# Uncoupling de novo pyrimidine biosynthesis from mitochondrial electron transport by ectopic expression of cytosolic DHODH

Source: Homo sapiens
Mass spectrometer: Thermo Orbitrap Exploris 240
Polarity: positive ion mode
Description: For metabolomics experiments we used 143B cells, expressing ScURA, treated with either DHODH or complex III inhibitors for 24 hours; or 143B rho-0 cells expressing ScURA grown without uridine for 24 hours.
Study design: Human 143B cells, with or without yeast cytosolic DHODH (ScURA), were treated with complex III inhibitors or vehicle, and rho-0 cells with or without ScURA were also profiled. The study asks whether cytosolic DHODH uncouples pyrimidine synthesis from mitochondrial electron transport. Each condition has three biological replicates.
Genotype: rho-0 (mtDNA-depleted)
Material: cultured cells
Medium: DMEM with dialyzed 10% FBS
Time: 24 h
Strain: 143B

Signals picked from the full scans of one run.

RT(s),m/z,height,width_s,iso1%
337,167.163,6.1e4,10,-
338,118.084,2.9e5,5,-
338,62.098,9.1e4,13,-
338,257.074,8.1e4,10,-
338,159.113,7.6e4,20,-
338,419.336,6.8e4,14,-
338,746.570,6.2e4,10,54
338,810.600,5.4e4,28,-
338,207.098,5.2e4,22,-
339,118.089,3.4e5,9,-
339,126.140,3.0e5,7,-
339,79.125,1.6e5,11,-
339,127.134,1.3e5,13,-
339,356.192,5.5e4,26,-
340,126.139,4.1e5,11,-
340,364.268,3.8e5,14,-
340,195.088,2.8e5,34,-
340,212.101,1.7e5,19,-
340,260.197,1.6e5,14,-
340,126.140,1.3e5,7,-
340,205.118,7.2e4,22,-
340,279.093,6.4e4,106,-
340,381.188,5.9e4,19,-
340,212.104,5.4e4,12,-
341,288.203,4.8e5,20,-
341,118.089,1.9e5,11,-
341,107.967,6.2e4,38,-
342,131.082,7.6e4,37,-
343,194.102,1.1e5,21,-
343,144.982,9.5e4,79,-
344,277.199,2.0e5,275,-
344,289.206,9.1e4,13,-
344,782.424,5.4e4,9,-
344,156.991,5.4e4,39,-
344,126.895,5.6e4,26,-
346,146.081,6.2e4,25,-
346,200.027,5.7e4,4,-
346,183.160,5.4e4,28,-
348,335.985,6.6e4,26,-
348,124.897,6.0e4,16,-
349,282.120,1.3e5,15,24
350,337.983,6.1e4,28,-
350,241.180,6.0e4,19,-
350,175.133,5.8e4,8,-
351,146.165,2.5e5,51,-
351,373.075,6.3e4,15,-
351,97.040,5.1e4,6,-
352,90.091,9.1e5,5,-
352,372.223,6.6e4,18,-
352,209.069,5.8e4,36,-
352,165.112,5.7e4,29,-
353,116.074,9.6e5,8,-
353,195.123,5.5e5,29,-
353,253.116,2.2e5,13,-
353,116.078,1.9e5,6,-
353,226.925,1.3e5,19,-
353,365.105,1.1e5,41,-
353,409.270,5.2e4,14,-
354,138.053,5.0e5,6,-
354,168.123,1.1e5,85,-
354,150.112,1.0e5,15,-
354,333.056,9.5e4,14,-
354,243.054,6.3e4,7,-
354,111.055,5.4e4,35,-
354,368.167,5.2e4,9,-
355,160.034,4.6e5,16,-
355,354.202,3.9e5,17,21
355,166.072,1.3e5,22,-
355,506.348,7.6e4,11,-
355,429.081,5.1e4,15,-
356,117.068,7.9e5,14,7
356,309.148,4.3e5,13,15
356,231.134,3.1e5,13,11
356,154.026,1.4e5,15,-
356,350.290,1.1e5,160,-
356,157.097,9.7e4,18,-
356,407.099,8.3e4,14,-
356,169.017,8.2e4,19,-
356,451.049,5.7e4,14,-
356,258.011,5.6e4,16,-
357,116.063,2.2e5,5,-
357,498.281,9.0e4,14,-
357,294.033,8.9e4,17,-
357,101.071,6.4e4,6,-
357,440.358,5.3e4,33,-
357,778.517,5.1e4,17,-
357,118.077,3.0e5,13,-
357,236.073,1.5e5,185,-
357,371.122,1.2e5,20,-
357,226.927,9.3e4,13,-
357,275.098,9.0e4,11,-
357,309.036,8.3e4,10,-
357,68.049,5.5e4,14,-
358,297.080,1.2e5,17,-
358,255.232,6.7e4,6,-
358,283.132,5.2e4,10,-
359,116.088,1.6e5,10,-
359,409.096,5.8e4,9,-
359,182.165,5.2e4,18,-
360,356.192,5.0e4,32,-
